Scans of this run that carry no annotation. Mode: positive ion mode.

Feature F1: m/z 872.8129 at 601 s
158.963=26.5
226.951=68.7
362.929=59.3
395.198=16.2
430.921=100.0
490.870=17.1
498.905=51.0
566.895=33.3
599.879=17.1
600.870=26.8
605.926=17.7
635.129=22.2
770.770=17.9
770.855=18.2

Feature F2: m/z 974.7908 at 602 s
226.950=100.0
270.986=18.6
294.940=28.2
333.043=15.8
357.196=22.6
362.926=27.7
430.913=96.0
432.918=15.8
498.904=36.2
500.903=24.0
566.890=43.8
634.879=35.0
770.832=15.8
770.867=22.3

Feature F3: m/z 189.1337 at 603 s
106.902=12.6
108.907=12.8
118.961=6.9
131.071=11.1
134.096=100.0
135.102=17.0
136.104=11.1
145.096=14.5
148.117=19.5
149.121=61.3
160.115=13.0
161.116=10.3
173.108=9.9
174.117=10.6

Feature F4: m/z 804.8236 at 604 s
158.965=19.2
226.953=100.0
250.988=20.4
266.974=18.9
362.926=32.9
404.946=17.1
413.302=16.8
432.367=17.1
469.328=17.7
498.901=19.8
529.485=17.1
558.874=16.5
566.889=28.7
600.868=17.1

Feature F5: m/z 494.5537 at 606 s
109.100=57.8
119.093=71.1
144.988=62.2
158.968=100.0
184.894=62.2
218.922=67.8
226.954=50.0
239.095=71.1
241.099=66.6
265.965=78.9
310.843=56.7
357.230=58.9
415.283=64.5
437.214=57.8

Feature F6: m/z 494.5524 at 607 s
158.962=34.3
193.125=29.6
226.951=100.0
235.098=39.1
242.287=28.4
244.846=29.0
270.315=37.9
278.250=31.4
291.120=27.8
357.241=28.4
367.160=29.0
477.265=29.6
492.312=33.1
492.552=47.3

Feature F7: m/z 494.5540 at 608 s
116.053=44.7
141.164=34.8
158.962=33.3
216.923=32.6
218.083=41.8
226.951=100.0
242.290=43.3
270.314=41.1
293.167=31.9
294.942=38.3
361.035=36.2
462.331=39.7
477.304=34.8
492.095=40.4

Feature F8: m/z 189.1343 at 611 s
129.959=12.5
134.097=100.0
135.101=13.1
145.075=16.0
148.109=25.6
149.119=74.7
150.128=14.4
158.096=14.4
159.091=13.6
161.111=16.3
171.100=16.5
173.112=15.5
174.115=26.4
189.136=16.8

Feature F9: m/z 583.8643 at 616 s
107.970=9.6
129.992=13.2
158.965=36.5
175.953=22.5
200.952=21.3
226.951=100.0
242.930=14.9
243.943=29.3
265.962=15.4
268.941=13.3
336.933=19.2
563.824=10.0
571.872=9.9
579.339=11.5

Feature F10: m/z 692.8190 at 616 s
158.946=13.0
158.968=12.7
200.954=16.8
216.921=26.6
226.949=100.0
243.938=18.9
265.977=15.5
295.059=13.9
336.927=13.9
355.066=13.9
362.928=21.4
377.842=13.6
404.901=13.6
420.893=13.2

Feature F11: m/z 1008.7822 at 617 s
158.961=14.8
174.940=19.3
178.063=20.3
226.950=100.0
270.986=16.1
294.926=17.7
353.917=14.5
362.923=32.5
430.915=29.9
464.868=18.0
498.899=17.4
636.901=15.4
736.858=14.8
738.831=15.4

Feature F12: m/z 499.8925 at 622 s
90.977=5.1
123.944=4.8
129.984=3.9
158.964=100.0
159.971=6.2
184.891=4.1
225.161=4.4
226.952=72.9
235.139=4.0
237.105=5.0
309.158=3.8
406.205=3.8
496.566=12.4
497.580=6.8

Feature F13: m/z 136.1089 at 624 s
94.065=3.3
95.075=3.5
105.055=3.4
106.066=10.0
107.072=6.1
117.073=3.2
118.068=5.9
120.081=37.8
121.089=100.0
122.092=3.6
132.082=5.4
133.082=3.9
134.096=14.5
136.113=17.2

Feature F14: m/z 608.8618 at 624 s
158.963=14.9
200.951=98.9
226.949=43.5
265.962=43.5
268.939=12.2
271.982=9.7
336.928=100.0
362.930=11.7
404.912=27.3
405.923=10.2
448.904=14.5
472.901=16.4
515.875=9.5
540.351=9.7

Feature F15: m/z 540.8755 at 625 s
122.032=15.2
129.986=23.4
135.003=18.7
158.959=32.2
158.980=17.0
200.953=100.0
202.991=16.1
226.954=26.6
249.162=16.4
281.282=19.3
336.918=21.1
339.241=17.5
407.251=16.4
443.108=15.2

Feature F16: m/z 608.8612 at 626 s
107.964=10.7
129.985=10.7
150.129=9.9
158.964=16.6
200.951=100.0
226.954=22.5
243.941=10.3
265.962=17.6
270.972=15.5
336.931=16.2
404.914=10.5
432.979=12.0
445.055=10.1
535.394=11.1

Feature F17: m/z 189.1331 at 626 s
118.967=16.3
122.061=17.0
122.966=18.9
134.096=100.0
135.101=24.0
144.078=16.7
148.115=16.0
149.119=77.2
150.124=15.1
158.096=17.6
160.092=15.7
173.105=40.4
174.121=39.1
175.125=19.2

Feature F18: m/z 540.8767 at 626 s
158.966=12.9
197.073=12.4
197.970=23.0
200.951=100.0
226.949=38.9
264.269=14.1
265.956=17.1
311.151=12.4
355.261=13.1
361.334=14.4
362.917=14.4
365.184=15.1
507.319=12.6
538.618=12.9

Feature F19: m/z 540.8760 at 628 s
132.991=15.2
135.001=15.8
135.123=18.0
183.958=13.2
200.952=100.0
201.959=17.2
221.974=17.7
226.954=23.9
243.062=14.6
262.154=16.6
265.098=13.2
268.942=14.6
311.001=14.9
493.183=13.2

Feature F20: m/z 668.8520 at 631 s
158.966=39.9
226.951=100.0
227.958=20.9
265.963=18.9
294.949=23.0
309.128=17.2
311.294=18.6
359.172=17.6
362.926=29.4
430.914=46.6
464.875=20.3
488.811=24.0
566.892=17.2
634.899=17.2

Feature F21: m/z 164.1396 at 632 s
106.063=7.3
107.075=8.2
119.078=8.7
120.083=28.6
130.071=9.4
133.088=7.4
134.097=67.5
135.104=100.0
135.148=7.3
136.107=32.3
148.112=27.1
149.120=32.3
150.122=7.4
160.110=8.4

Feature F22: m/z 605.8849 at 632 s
129.988=21.9
158.965=13.9
175.958=13.0
177.127=13.4
197.974=13.0
200.953=100.0
226.952=69.7
243.935=12.8
265.959=26.0
362.925=13.4
404.906=12.5
528.250=14.1
547.347=11.8
603.472=13.4

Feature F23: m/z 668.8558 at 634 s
158.963=22.1
200.952=14.5
226.951=100.0
243.944=13.1
259.916=13.1
277.139=13.6
313.173=14.1
362.927=20.2
363.080=15.2
430.923=24.8
495.559=13.1
498.881=14.3
566.893=24.8
568.892=13.8

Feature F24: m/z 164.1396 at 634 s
69.002=7.5
96.079=8.3
104.057=6.4
106.068=7.3
119.075=7.3
120.082=23.0
121.087=13.4
134.097=67.6
135.104=100.0
136.106=24.2
148.110=17.9
149.120=17.4
162.127=15.6
164.143=19.5

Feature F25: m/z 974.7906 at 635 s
158.965=23.1
226.949=54.3
294.937=38.6
298.016=15.8
362.923=17.2
430.912=100.0
447.905=16.3
498.903=70.2
566.891=49.0
634.875=44.4
638.859=23.3
702.862=35.2
703.874=17.0
744.834=15.3

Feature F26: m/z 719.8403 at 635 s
158.964=16.0
200.953=20.8
226.951=100.0
228.963=14.0
242.924=28.3
243.942=18.2
311.014=14.8
336.930=13.6
362.927=20.6
430.909=20.1
488.878=15.3
494.559=14.0
566.889=26.6
702.940=14.0

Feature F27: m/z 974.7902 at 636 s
158.962=43.1
226.951=95.4
228.959=19.0
362.926=38.5
430.910=100.0
431.917=30.2
463.890=16.1
498.895=60.9
566.891=40.2
567.868=25.0
567.905=29.6
634.873=30.7
702.857=47.4
791.816=17.2

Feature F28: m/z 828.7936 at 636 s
150.134=19.7
200.951=29.0
226.953=100.0
268.944=16.1
352.897=29.0
353.066=17.6
362.920=38.4
417.908=17.0
422.867=15.8
430.921=41.7
472.896=26.7
488.879=16.1
494.580=18.8
498.894=22.0

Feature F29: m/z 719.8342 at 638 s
158.967=26.0
200.952=17.7
226.951=100.0
239.929=15.9
242.929=28.0
294.941=18.9
312.120=21.2
362.934=16.2
363.925=15.9
446.889=15.9
447.901=18.3
515.911=16.5
547.186=15.9
634.870=18.0

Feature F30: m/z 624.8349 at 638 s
129.988=19.7
158.960=51.4
161.156=16.9
200.953=39.0
216.923=44.5
218.918=19.3
226.950=100.0
282.950=20.3
296.150=20.3
297.288=22.8
310.119=17.2
336.916=20.3
352.899=19.0
375.134=17.2

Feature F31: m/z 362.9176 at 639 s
90.976=33.1
149.121=12.0
158.964=100.0
159.970=19.4
161.136=16.2
179.145=12.3
226.954=25.5
230.057=40.7
232.056=34.8
240.060=11.5
242.052=19.6
244.065=11.5
253.083=12.7
303.171=13.5

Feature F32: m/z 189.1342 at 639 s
93.072=16.7
108.903=13.5
134.098=82.4
135.102=28.1
146.089=12.6
148.103=13.2
149.121=100.0
150.127=16.7
157.089=16.4
159.098=19.9
160.103=18.8
173.102=12.0
174.117=14.7
175.119=32.3

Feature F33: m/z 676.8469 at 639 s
158.963=38.0
200.952=42.7
226.954=100.0
244.927=22.3
265.961=36.0
268.945=40.3
270.981=26.7
336.928=85.6
362.933=49.3
401.939=34.0
404.914=58.0
430.917=30.7
472.903=48.0
540.898=30.0

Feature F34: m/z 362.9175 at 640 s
90.979=18.3
158.964=100.0
179.147=23.0
207.093=11.8
216.031=10.0
226.951=15.2
227.124=16.5
232.059=24.1
240.050=10.3
243.069=10.0
318.163=13.8
346.209=10.3
360.340=10.3
361.255=11.6

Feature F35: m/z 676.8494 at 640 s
174.938=16.9
200.952=92.5
226.953=100.0
265.964=20.2
306.894=15.9
331.005=14.8
336.927=70.4
338.961=16.4
362.944=24.7
405.913=15.3
409.299=15.6
430.902=31.2
446.896=15.9
489.381=15.3

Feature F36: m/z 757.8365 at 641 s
158.969=47.0
226.951=100.0
280.896=20.4
336.929=25.1
352.899=23.1
362.924=22.8
401.932=23.1
420.882=24.5
430.908=31.4
472.903=35.0
494.558=27.2
495.564=25.1
608.887=23.4
755.450=25.8

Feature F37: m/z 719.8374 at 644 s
158.965=68.3
174.935=18.5
226.952=100.0
242.926=23.7
243.944=16.7
265.966=18.0
362.921=25.8
379.154=14.8
430.908=14.2
471.937=15.3
472.914=14.8
517.301=16.4
519.861=15.9
674.773=14.8

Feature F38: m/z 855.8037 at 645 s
226.951=100.0
243.941=18.2
311.925=15.4
362.924=18.8
378.917=25.5
379.918=19.5
430.917=24.7
447.908=23.4
448.936=18.0
514.881=17.4
528.968=15.4
611.869=15.9
694.841=16.9
702.927=14.3

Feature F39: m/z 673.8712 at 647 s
158.965=28.3
200.952=100.0
208.102=14.8
226.951=57.4
239.963=16.7
265.964=84.1
268.961=15.6
336.931=17.2
362.928=22.8
404.915=29.9
405.334=15.3
432.329=14.6
446.917=29.9
540.879=14.3

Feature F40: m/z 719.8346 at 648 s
158.965=25.6
226.952=100.0
242.915=12.3
362.928=24.2
378.914=18.1
379.964=14.3
393.312=14.1
396.876=14.5
430.916=29.3
498.897=24.0
515.884=11.5
582.848=13.7
582.877=18.9
702.835=15.0

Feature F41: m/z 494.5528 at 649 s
90.978=75.4
129.984=94.2
135.008=72.5
136.004=92.7
158.962=89.9
177.163=100.0
216.915=89.9
216.935=72.5
226.946=84.0
229.141=66.7
242.290=66.7
339.212=65.2
471.561=81.1
492.537=82.6

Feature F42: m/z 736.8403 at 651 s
158.963=24.0
226.951=100.0
265.963=14.5
324.160=15.2
349.214=14.7
353.092=13.4
362.924=20.2
430.909=51.2
469.061=14.5
498.900=25.3
511.896=12.7
560.850=13.4
702.859=14.0
733.491=12.9

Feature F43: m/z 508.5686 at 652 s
102.069=50.0
158.966=100.0
216.923=50.9
226.950=67.5
230.927=39.8
271.165=41.7
271.919=61.1
299.189=44.4
371.159=59.2
374.348=46.3
419.168=40.7
453.796=41.7
475.275=43.5
506.573=63.8

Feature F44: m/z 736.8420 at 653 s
158.964=23.2
226.951=100.0
245.115=17.5
294.938=30.8
362.925=20.0
401.276=17.5
402.268=17.5
430.918=42.8
431.917=19.4
498.908=26.7
515.898=18.4
566.899=30.2
702.843=31.1
733.469=23.8

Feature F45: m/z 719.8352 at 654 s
158.962=22.1
200.950=22.8
226.951=100.0
244.989=14.4
265.963=24.0
270.978=14.6
336.932=15.8
362.921=35.1
391.912=14.6
401.928=13.9
447.914=12.7
472.924=14.1
526.982=12.7
530.868=12.7

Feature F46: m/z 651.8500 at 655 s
174.948=11.9
200.958=22.0
226.951=100.0
227.955=13.5
243.938=30.2
311.028=12.6
311.924=14.2
335.185=11.9
379.916=22.9
420.849=11.0
425.040=11.0
513.298=11.0
530.052=11.7
649.405=14.9

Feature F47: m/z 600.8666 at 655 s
158.963=34.7
198.980=13.5
200.954=10.9
226.951=100.0
274.920=12.9
294.934=18.0
295.938=10.7
339.139=10.9
362.923=15.8
363.929=11.3
430.920=11.6
542.893=11.1
597.596=10.7
598.886=13.5

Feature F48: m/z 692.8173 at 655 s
158.964=21.4
216.919=86.2
226.951=100.0
240.941=29.3
265.962=43.5
294.939=34.5
352.900=37.6
362.927=37.9
362.962=20.0
404.911=23.8
411.870=20.3
418.036=20.3
430.906=20.7
557.208=19.3

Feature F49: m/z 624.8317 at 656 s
158.963=63.2
200.948=26.2
216.924=51.3
218.930=15.0
226.953=100.0
227.962=16.1
251.976=17.8
270.980=18.1
293.182=21.2
294.937=15.6
335.053=14.5
366.904=16.7
599.823=15.0
605.632=14.8

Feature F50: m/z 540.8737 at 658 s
140.954=10.9
158.966=20.2
200.951=100.0
226.950=23.5
265.960=12.2
270.972=11.5
340.933=12.8
382.883=9.9
405.923=11.1
407.143=13.2
435.887=11.5
447.901=9.9
473.299=10.5
497.429=11.5

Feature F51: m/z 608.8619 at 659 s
129.985=13.9
135.004=14.6
140.952=10.4
158.961=11.9
197.973=11.1
200.952=100.0
201.956=11.9
226.951=18.0
251.130=14.8
266.984=10.4
336.924=27.9
343.175=10.9
378.920=13.1
447.915=10.9

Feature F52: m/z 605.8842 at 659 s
129.988=30.1
135.109=16.3
174.953=16.7
198.955=18.0
200.952=100.0
226.950=86.9
227.955=19.0
265.961=50.6
299.065=18.0
310.914=19.9
336.931=18.3
396.888=19.9
586.716=17.7
603.445=24.2

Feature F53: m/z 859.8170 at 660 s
158.968=25.7
226.949=100.0
227.956=17.8
258.158=17.1
294.931=29.4
391.215=17.5
430.908=19.9
431.916=17.5
515.881=21.2
540.903=18.8
583.884=28.4
662.542=17.1
705.905=17.8
720.905=18.5

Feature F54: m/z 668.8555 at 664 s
115.077=16.9
158.963=41.2
194.123=18.4
226.950=100.0
245.108=16.9
294.938=21.5
326.897=20.9
362.930=58.2
404.914=17.5
430.914=65.2
466.226=16.4
498.903=33.6
560.903=17.5
566.893=22.9

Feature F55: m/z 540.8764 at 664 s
129.986=27.2
130.995=17.7
135.008=16.9
158.962=13.3
173.079=18.5
195.061=14.1
198.949=13.1
200.952=100.0
201.026=13.8
226.948=34.6
243.947=14.4
271.084=13.6
472.331=13.1
538.461=14.9

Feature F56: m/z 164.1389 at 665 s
120.083=14.8
120.105=8.4
121.088=12.5
122.094=16.1
130.066=7.1
134.096=87.5
134.825=6.7
135.103=100.0
146.093=15.2
147.080=7.7
148.113=29.1
149.118=27.9
150.121=9.2
162.125=5.9

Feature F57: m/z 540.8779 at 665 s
129.990=21.1
134.015=18.3
138.068=17.1
140.956=18.3
158.965=29.3
175.947=15.3
200.952=100.0
226.952=44.0
266.964=15.9
315.894=19.9
362.928=17.4
368.171=18.3
435.463=19.0
539.246=19.6

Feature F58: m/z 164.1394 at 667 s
106.067=9.4
107.075=7.9
120.082=49.7
121.085=17.7
122.100=13.3
133.087=8.5
134.098=74.2
135.104=100.0
136.108=28.9
146.093=8.2
148.111=14.5
149.118=20.8
151.106=8.3
164.141=13.3

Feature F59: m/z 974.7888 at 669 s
158.966=23.6
226.952=71.7
265.957=18.5
294.938=19.0
336.926=21.5
362.924=48.4
430.916=100.0
431.900=22.0
498.910=74.2
499.894=25.3
566.889=38.3
634.880=49.2
702.863=22.3
770.864=23.4

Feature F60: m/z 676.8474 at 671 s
158.969=30.9
200.951=49.2
226.849=19.6
226.952=50.8
265.965=34.4
266.962=18.7
270.981=28.3
336.928=100.0
362.920=31.8
404.913=27.0
430.919=24.8
431.946=19.9
472.906=41.2
515.900=28.0

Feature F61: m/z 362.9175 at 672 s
90.979=27.8
123.086=15.7
133.103=15.1
148.853=17.9
158.966=100.0
163.152=17.0
226.957=35.7
230.066=27.2
232.056=27.8
233.063=14.8
240.055=15.4
323.222=18.4
346.145=16.8
361.173=15.7

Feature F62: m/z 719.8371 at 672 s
158.966=25.5
200.951=16.3
226.952=100.0
242.929=15.2
243.940=26.3
310.925=25.2
311.931=37.7
336.930=29.9
362.930=29.9
378.929=16.1
379.901=16.1
430.918=16.3
469.915=22.7
634.897=16.9

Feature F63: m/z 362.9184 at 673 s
123.084=13.9
151.036=16.3
158.965=100.0
158.987=16.0
179.157=18.1
205.085=11.8
226.951=38.6
230.063=40.7
231.062=16.8
232.060=34.6
240.057=15.7
242.066=15.2
249.969=17.6
263.049=14.4

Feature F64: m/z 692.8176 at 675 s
158.963=35.0
200.953=44.4
216.923=24.0
217.934=16.7
218.922=20.6
226.952=100.0
228.955=16.2
286.906=17.5
294.935=16.2
336.923=24.8
337.138=19.3
352.913=22.2
430.934=22.7
639.889=17.0

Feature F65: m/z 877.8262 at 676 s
158.964=15.7
226.952=100.0
265.958=35.4
336.926=26.5
362.926=25.6
401.931=26.5
404.913=26.9
430.917=17.5
469.921=43.1
470.940=16.8
472.903=52.8
537.911=21.6
540.886=20.2
770.846=15.3

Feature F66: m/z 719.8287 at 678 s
158.963=12.4
197.967=13.0
226.951=100.0
242.924=28.0
243.944=21.2
265.959=13.2
266.951=15.9
270.975=12.4
362.929=16.6
379.919=18.5
430.929=13.0
457.168=11.5
498.975=11.7
717.513=12.6

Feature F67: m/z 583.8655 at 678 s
158.962=49.5
177.055=12.8
197.972=13.7
202.952=12.8
226.949=100.0
227.970=18.3
243.940=45.4
245.036=15.0
265.960=15.0
325.068=16.1
336.925=30.1
362.939=14.2
403.944=13.7
430.911=13.9

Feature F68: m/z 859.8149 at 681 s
158.965=33.9
226.949=100.0
242.929=16.1
296.990=14.8
304.208=14.3
362.928=30.2
430.914=30.4
452.056=14.3
498.894=17.1
501.308=17.6
515.890=14.6
558.059=16.6
676.866=17.1
855.827=14.8

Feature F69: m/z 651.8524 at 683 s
158.963=19.8
189.085=14.3
200.954=29.3
226.952=100.0
227.955=18.5
242.926=21.8
243.938=18.5
266.984=14.8
270.979=13.3
362.925=26.6
377.023=13.3
379.919=15.0
404.918=21.3
614.837=15.8

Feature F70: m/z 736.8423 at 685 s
158.964=20.7
226.950=100.0
263.206=9.5
294.936=14.4
345.202=8.9
362.924=21.9
364.937=8.5
401.267=10.4
402.271=8.9
430.913=30.1
462.880=10.9
499.914=7.9
531.869=7.9
634.876=17.7

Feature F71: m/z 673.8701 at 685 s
129.986=20.5
158.963=39.9
190.798=18.8
200.953=82.9
226.952=91.9
265.963=100.0
323.173=17.8
336.930=85.3
362.930=28.2
378.912=23.5
430.913=18.5
447.913=20.1
469.373=22.1
539.228=18.1

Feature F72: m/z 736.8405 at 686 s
129.984=12.1
226.951=100.0
265.957=11.5
362.929=39.6
401.266=13.5
430.912=50.8
431.915=17.8
462.885=12.9
465.234=17.4
498.904=19.3
566.886=28.9
634.879=23.2
702.891=27.9
703.860=11.9

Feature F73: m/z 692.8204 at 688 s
158.963=30.5
200.956=36.0
216.923=70.6
218.919=18.8
226.952=100.0
245.158=18.5
265.963=18.2
295.945=21.9
336.931=28.1
352.897=33.2
362.923=20.2
404.910=30.8
408.896=28.1
544.505=17.8

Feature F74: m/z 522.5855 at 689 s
135.003=100.0
161.938=63.0
226.956=70.0
230.934=89.0
269.935=55.0
270.319=60.0
303.144=67.0
362.921=64.0
385.236=50.0
399.009=61.0
455.252=47.0
464.513=54.0
477.322=62.0
520.582=50.0

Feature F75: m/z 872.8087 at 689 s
158.969=21.1
226.951=100.0
265.964=21.5
281.945=18.1
294.939=26.9
333.956=19.1
362.928=68.5
430.913=65.4
431.912=24.2
498.909=24.5
566.895=20.8
605.982=18.5
627.934=18.1
634.890=19.5

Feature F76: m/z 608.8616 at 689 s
195.056=12.4
200.952=55.6
226.952=68.0
227.956=12.4
265.964=20.1
270.981=25.9
336.928=100.0
401.941=15.1
404.917=49.9
404.975=12.4
447.927=13.0
472.912=16.7
515.882=12.6
518.344=14.2

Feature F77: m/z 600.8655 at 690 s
158.963=24.7
160.970=16.4
175.961=14.9
208.945=12.9
226.952=100.0
227.956=16.9
294.936=24.7
295.936=13.1
362.928=44.7
430.919=66.9
498.894=27.8
499.871=19.2
509.124=16.2
573.164=13.9

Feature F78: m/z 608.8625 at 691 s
129.986=12.6
135.001=13.4
158.964=11.0
174.935=8.2
182.087=9.2
200.953=100.0
203.066=8.2
226.950=18.9
265.961=7.7
270.982=14.4
336.923=28.3
362.924=12.8
541.829=9.1
544.872=8.9

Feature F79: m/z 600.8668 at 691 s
158.964=56.0
200.954=27.7
226.952=100.0
226.976=25.2
227.964=27.7
228.952=17.9
294.932=17.9
298.928=17.1
336.919=17.1
344.102=18.8
362.931=27.2
430.913=56.0
437.177=14.6
498.915=25.2

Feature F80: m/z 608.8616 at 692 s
107.966=12.8
129.986=14.2
158.964=25.0
197.976=19.5
200.953=100.0
201.952=10.7
226.947=18.7
244.926=10.7
249.159=13.0
265.958=15.4
266.970=18.7
293.130=13.6
336.930=15.6
404.908=11.4

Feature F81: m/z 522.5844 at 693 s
118.971=44.4
124.047=69.7
158.962=100.0
159.965=44.4
218.927=42.4
230.018=56.6
248.032=49.5
251.123=47.5
252.968=54.6
270.975=86.9
284.908=40.4
317.214=53.5
519.311=40.4
520.164=48.5

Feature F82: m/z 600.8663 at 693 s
158.962=12.4
200.951=15.3
226.951=100.0
229.005=8.2
294.934=19.7
326.896=7.1
327.890=9.0
336.928=7.4
362.925=33.7
394.891=9.6
395.006=8.1
430.911=41.5
498.903=10.5
566.890=9.3

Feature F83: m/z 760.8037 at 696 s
158.964=36.0
216.919=38.4
218.929=14.6
226.951=100.0
227.954=23.2
294.934=23.5
311.927=15.9
366.905=14.9
371.215=17.2
375.254=15.4
430.912=23.0
472.914=17.7
499.910=16.5
608.865=19.1

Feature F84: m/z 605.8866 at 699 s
129.986=29.3
162.937=15.2
197.978=17.0
200.951=100.0
215.975=15.4
226.950=44.0
226.988=15.9
256.963=14.9
265.962=55.0
268.931=26.5
336.934=31.4
352.845=15.9
375.932=15.9
514.894=14.9

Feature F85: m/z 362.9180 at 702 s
90.977=17.8
149.097=13.1
158.963=100.0
179.104=12.8
226.003=12.5
226.951=47.9
230.062=56.0
232.067=18.1
238.039=13.1
240.050=12.5
251.126=13.1
334.219=12.5
351.146=12.8
361.261=13.9

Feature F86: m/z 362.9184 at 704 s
90.973=23.9
109.067=14.4
148.109=14.1
158.964=100.0
221.117=17.4
226.949=39.8
227.949=18.0
227.991=17.4
230.057=80.0
231.066=23.9
232.054=37.7
264.119=16.2
344.251=19.5
361.174=18.0

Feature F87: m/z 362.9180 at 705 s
90.977=27.9
158.963=100.0
226.947=41.9
227.039=14.5
230.060=44.8
231.063=14.3
232.056=22.3
242.051=9.9
333.143=10.7
345.226=10.9
359.085=10.4
361.170=11.1
361.203=12.1
361.272=10.7

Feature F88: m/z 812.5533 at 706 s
135.101=4.7
149.189=2.6
150.127=100.0
151.131=20.4
226.951=10.9
265.961=8.3
270.980=4.2
294.939=3.5
336.924=7.3
362.921=6.9
393.318=2.6
404.914=4.2
430.919=8.4
472.907=3.2

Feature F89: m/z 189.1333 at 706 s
106.068=21.3
119.073=18.2
132.068=18.2
134.095=100.0
135.102=15.1
148.115=30.2
149.120=70.8
150.121=35.4
158.105=16.5
160.096=16.1
172.105=14.8
173.117=14.1
174.116=41.9
175.120=21.0

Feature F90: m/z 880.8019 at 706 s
217.103=100.0
226.950=34.6
265.972=10.5
302.688=11.2
362.924=9.6
430.911=15.2
469.915=14.3
472.903=10.3
540.892=14.3
605.894=19.6
606.932=9.8
676.886=13.1
685.427=15.7
744.835=13.3

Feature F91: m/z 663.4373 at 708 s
158.963=26.9
226.952=40.2
294.925=21.0
307.116=18.4
379.917=18.7
430.908=24.9
439.206=25.2
495.265=53.0
496.273=20.1
551.328=92.6
552.333=69.1
553.369=28.3
607.390=100.0
608.391=35.1

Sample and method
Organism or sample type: Acropora yongei
Instrument: maXis
Material: coral tissue extract
Method: C18 UPLC, positive ESI, maXis Q-TOF
Extract: 70% methanol
Dataset: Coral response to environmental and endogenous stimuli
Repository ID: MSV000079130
